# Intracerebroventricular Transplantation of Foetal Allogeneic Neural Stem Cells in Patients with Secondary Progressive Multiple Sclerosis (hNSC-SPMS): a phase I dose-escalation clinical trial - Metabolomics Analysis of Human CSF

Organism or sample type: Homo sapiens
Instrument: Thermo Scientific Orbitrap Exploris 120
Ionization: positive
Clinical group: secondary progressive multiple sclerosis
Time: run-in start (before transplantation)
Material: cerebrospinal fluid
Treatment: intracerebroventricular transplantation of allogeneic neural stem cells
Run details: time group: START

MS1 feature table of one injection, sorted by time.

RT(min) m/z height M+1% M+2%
2.12 354.8946 1.0e5 - -
2.12 139.9633 9.6e4 - -
2.12 132.9873 9.4e4 - -
2.12 508.8567 9.3e4 - -
2.12 183.9856 8.9e4 - -
2.12 162.9070 8.7e4 - -
2.12 256.9620 8.6e4 - -
2.12 338.9651 7.2e4 - -
2.12 384.9630 6.9e4 - -
2.12 429.0888 6.8e4 - -
2.12 306.8946 6.4e4 - -
2.12 576.8446 6.2e4 - -
2.12 542.9277 6.1e4 - -
2.12 174.0293 6.0e4 - -
2.12 808.5838 5.7e4 - -
2.12 201.9910 5.5e4 - -
2.12 770.8513 5.5e4 - -
2.12 200.0004 5.4e4 - -
2.12 550.8452 5.2e4 - -
2.12 482.8575 4.7e4 - -
2.12 238.9074 4.5e4 - -
2.12 184.8889 4.3e4 - -
2.12 298.0819 3.7e4 - -
2.12 788.6171 2.1e5 49 19
2.12 249.0585 2.0e5 - -
2.12 760.5858 1.7e5 - -
2.12 814.6888 1.6e5 - -
2.12 472.9021 1.5e5 - -
2.12 325.1986 1.5e5 - -
2.12 265.0898 1.5e5 - -
2.12 138.9954 1.2e5 - -
2.12 208.0317 1.1e5 - -
2.12 556.8600 1.1e5 - -
2.12 266.0871 8.8e4 - -
2.12 226.0424 8.7e4 - -
2.12 807.6353 8.6e4 - -
2.12 411.2718 8.3e4 - -
2.12 265.0530 7.8e4 - -
2.12 281.1054 7.5e4 - -
2.12 624.8477 7.0e4 - -
2.12 838.8387 4.9e4 - -
2.12 747.6101 4.5e4 - -
2.12 490.8696 4.0e4 - -
2.12 168.9194 3.8e4 - -
2.12 434.8069 3.7e4 - -
2.13 151.1229 1.2e5 - -
2.13 371.2791 5.3e4 - -
2.13 67.0416 4.1e4 - -
2.13 90.0551 3.6e4 - -
2.13 375.2118 6.5e5 - -
2.13 151.1118 3.6e5 - -
2.13 113.0711 2.8e5 - -
2.13 443.1993 2.6e5 - -
2.13 109.0650 2.1e5 - -
2.13 124.0870 1.6e5 - -
2.13 385.1674 1.4e5 - -
2.13 511.1869 1.4e5 - -
2.13 429.0680 6.6e4 - -
2.13 199.1805 6.0e4 - -
2.13 758.5699 4.8e4 - -
2.14 409.2562 5.8e5 27 -
2.14 304.2999 3.7e5 21 -
2.14 241.0742 3.1e5 - -
2.14 209.1536 2.2e5 - -
2.14 398.3407 1.7e5 - -
2.14 419.2405 1.4e5 - -
2.14 277.2162 8.8e4 - -
2.14 305.1723 7.3e4 - -
2.14 277.1792 5.8e4 - -
2.14 185.1169 5.5e4 - -
2.14 151.0754 5.3e4 - -
2.14 404.3006 4.8e4 - -
2.14 371.3158 4.8e4 - -
2.14 307.1880 4.7e4 - -
2.14 415.2116 5.4e5 - -
2.14 341.1959 1.6e5 - -
2.14 215.1642 1.4e5 - -
2.14 393.2977 8.2e4 - -
2.14 98.0137 6.2e4 - -
2.14 69.0446 4.7e4 - -
2.14 77.9988 4.4e4 - -
2.14 393.3302 4.1e4 - -
2.14 126.0551 3.9e4 - -
2.14 806.2630 3.7e4 - -
2.15 321.0860 5.1e5 - -
2.15 688.1619 4.3e5 57 39
2.15 192.1383 3.5e5 - -
2.15 85.0761 2.2e5 - -
2.15 536.1656 1.4e5 49 -
2.15 197.1536 9.0e4 - -
2.15 641.2321 5.2e4 - -
2.15 653.1250 4.0e4 - -
2.15 485.1127 2.3e5 35 20
2.15 490.0710 2.0e5 - -
2.15 407.3460 1.6e5 52 -
2.15 406.3379 8.9e4 - -
2.15 945.2001 8.5e4 90 84
2.15 432.0676 7.7e4 - -
2.15 181.1223 4.8e4 - -
2.15 383.2590 4.4e4 - -
